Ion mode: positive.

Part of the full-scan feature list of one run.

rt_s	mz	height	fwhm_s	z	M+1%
360	185.983	2.3e1	5	-	-
361	128.955	4.5e1	39	-	-
362	598.172	1.2e1	4	-	-
363	469.119	4.6e1	4	1	36
363	775.224	4.2e1	5	1	55
363	433.247	1.9e1	4	-	-
363	155.002	3.2e1	12	-	-
363	599.137	2.8e1	5	-	-
364	775.212	5.8e1	5	1	40
364	557.165	2.5e1	6	-	-
364	353.096	2.2e1	5	-	-
364	100.510	1.4e1	12	-	-
364	660.200	3.7e1	6	-	-
365	827.268	1.8e1	3	-	-
365	762.197	1.6e1	2	-	-
366	761.204	4.6e1	2	-	-
366	671.198	4.5e1	5	-	-
366	111.987	1.8e1	8	-	-
367	331.086	4.4e1	5	-	-
367	629.135	6.2e1	5	-	-
367	102.093	2.4e1	18	-	-
368	186.961	3.1e1	6	-	-
368	102.031	1.1e1	5	-	-
370	115.969	2.0e1	3	-	-
370	130.969	4.3e1	29	-	-
372	343.317	1.7e1	3	-	-
373	796.258	2.2e1	5	-	-
373	182.980	1.6e1	5	-	-
373	142.967	1.1e1	4	-	-
373	158.003	2.2e1	4	-	-
373	801.235	1.7e1	4	-	-
374	659.200	2.9e1	4	-	-
375	115.079	1.6e1	3	-	-
375	316.165	3.3e1	5	-	-
376	287.061	2.8e1	3	-	-
376	186.964	2.6e1	7	-	-
377	331.088	4.2e1	4	-	-
377	509.140	2.8e1	6	-	-
378	1705.105	1.8e1	4	-	-
378	139.988	1.5e1	4	-	-
379	481.320	6.0e1	5	-	-
379	399.198	4.3e1	4	-	-
379	197.156	3.4e1	5	-	-
379	394.254	2.6e1	3	-	-
379	161.135	4.5e1	4	-	-
379	613.166	3.5e1	2	-	-
381	155.002	3.2e1	7	-	-
381	111.986	1.7e1	5	-	-
381	493.131	1.5e1	3	-	-
382	158.008	1.7e1	4	-	-
382	143.966	1.2e1	8	-	-
383	201.012	1.9e1	11	-	-
383	100.512	1.5e1	15	-	-
383	177.059	4.3e1	2	-	-
383	417.085	2.8e1	5	-	-
383	186.960	2.7e1	13	-	-
383	555.156	1.3e1	5	-	-
384	547.294	5.9e1	3	-	-
384	807.206	5.7e1	4	-	-
384	833.163	3.9e1	4	-	-
384	811.289	3.4e1	4	-	-
384	825.311	2.6e1	4	-	-
384	115.967	1.6e1	9	-	-
384	417.580	1.5e1	3	-	-
384	418.582	1.3e1	4	-	-
384	859.291	1.3e1	4	-	-
384	556.160	6.1e1	3	-	-
384	1579.469	5.8e1	3	-	-
384	743.220	3.3e1	3	-	-
384	879.167	3.0e1	3	-	-
384	110.020	2.1e1	41	-	-
384	1196.333	1.7e1	3	-	-
384	130.012	1.1e1	8	-	-
385	281.231	3.4e1	4	-	-
385	575.194	1.6e1	4	-	-
385	1611.443	1.5e1	4	-	-
386	195.139	2.7e1	4	-	-
387	145.937	1.2e1	6	-	-
388	182.990	2.5e1	3	-	-
388	115.970	1.3e1	4	-	-
388	405.130	2.5e1	4	-	-
388	895.275	1.3e1	3	-	-
389	155.002	3.7e1	6	-	-
389	114.974	1.6e1	14	-	-
389	111.987	1.5e1	5	-	-
390	1461.978	3.7e1	5	-	-
390	139.997	1.1e1	3	-	-
390	893.484	1.1e1	7	-	-
391	112.018	2.9e1	28	-	-
391	201.013	2.0e1	3	-	-
392	186.963	2.7e1	6	-	-
392	331.086	1.1e1	9	-	-
393	128.956	4.3e1	12	-	-
393	112.020	2.8e1	11	-	-
393	182.988	2.1e1	6	-	-
393	115.963	1.6e1	8	-	-
393	185.990	1.3e1	9	-	-
394	186.960	3.3e1	10	-	-
394	100.509	2.0e1	14	-	-
394	111.985	2.7e1	10	-	-
396	513.307	2.0e1	4	-	-
396	301.259	1.8e1	4	-	-
397	549.308	5.3e1	3	-	-
397	315.236	5.2e1	5	-	-
397	567.329	2.1e1	5	-	-
397	271.211	2.0e1	3	-	-
397	729.374	1.9e1	3	1	37
397	550.319	2.1e1	5	-	-
399	341.151	1.1e1	5	-	-
399	115.966	1.7e1	9	-	-
403	185.986	1.3e1	9	-	-
404	102.094	2.3e1	9	-	-
404	838.273	2.2e1	3	1	77
404	155.003	3.3e1	8	-	-
405	803.238	2.3e1	6	-	-
405	111.987	1.8e1	5	-	-
405	843.248	1.4e1	2	-	-
405	142.962	1.1e1	5	-	-
407	128.953	4.3e1	25	-	-
408	285.180	3.3e1	7	-	-
408	159.970	1.6e1	11	-	-
408	171.990	1.1e1	5	-	-
408	115.969	1.8e1	4	-	-
409	791.224	1.7e1	3	-	-
409	100.509	2.0e1	29	-	-
410	201.011	2.5e1	4	-	-
411	186.962	4.0e1	7	-	-
412	110.021	1.8e1	3	-	-
413	111.987	2.1e1	5	-	-
414	599.183	1.7e1	3	-	-
414	158.007	2.0e1	9	-	-
415	110.016	1.7e1	5	-	-
417	128.956	4.8e1	12	-	-
418	145.936	1.3e1	4	-	-
418	616.295	1.7e1	8	-	-
418	100.011	1.2e1	4	-	-
418	491.135	1.2e1	4	-	-
419	169.982	2.0e1	2	-	-
419	111.985	1.7e1	4	-	-
419	791.237	1.3e1	3	-	-
420	186.959	4.1e1	6	-	-
420	631.162	1.9e1	6	-	-
420	558.165	1.1e1	5	-	-
421	497.155	4.1e1	5	-	-
422	158.007	1.6e1	3	-	-
422	112.957	1.1e1	3	-	-
422	186.964	3.5e1	10	-	-
423	128.954	4.8e1	35	-	-
423	130.970	4.7e1	50	-	-
423	714.072	3.5e1	4	-	-
423	601.325	1.8e1	6	-	-
424	111.987	1.6e1	5	-	-
426	111.983	1.5e1	8	-	-
426	114.972	1.2e1	6	-	-
427	158.010	1.6e1	6	-	-
428	159.120	5.6e1	4	-	-
428	367.189	5.1e1	6	-	-
428	559.269	1.9e1	6	-	-
428	645.286	1.6e1	3	-	-
428	213.155	4.7e1	6	-	-
429	681.431	4.8e1	5	-	-
429	346.262	4.5e1	6	-	-
429	311.230	4.3e1	5	-	-
429	708.374	4.1e1	4	-	-
429	374.293	3.9e1	7	-	-
429	692.367	2.5e1	6	-	-
429	603.441	2.3e1	5	-	-
429	139.992	1.2e1	3	-	-
429	257.197	5.7e1	7	-	-
429	679.442	5.2e1	5	-	-
429	307.089	4.2e1	7	-	-
429	235.172	3.9e1	6	-	-
429	387.155	3.6e1	5	-	-
429	716.373	3.5e1	3	-	-
429	133.105	3.4e1	6	-	-
429	167.146	2.3e1	6	-	-
429	594.292	2.1e1	5	-	-
429	163.042	1.2e1	3	-	-
429	169.985	1.2e1	6	-	-
430	365.146	6.2e1	5	-	-
430	159.116	4.6e1	4	-	-
430	125.100	1.1e1	3	-	-
430	163.105	1.1e1	4	-	-
430	201.013	2.5e1	9	-	-
431	133.098	2.7e1	4	-	-
432	497.153	5.0e1	4	-	-
432	267.073	3.2e1	4	-	-
432	661.297	2.9e1	7	-	-
432	158.004	1.5e1	4	-	-
433	102.095	2.2e1	10	-	-
433	115.969	1.8e1	4	-	-
433	211.136	1.1e1	8	-	-
433	142.967	1.1e1	6	-	-
434	139.993	1.6e1	5	-	-
434	297.229	2.4e1	4	-	-
435	331.089	2.1e1	3	-	-
435	111.522	1.2e1	4	-	-
435	139.988	1.6e1	5	-	-
438	112.961	1.4e1	4	-	-
438	100.510	2.1e1	20	-	-
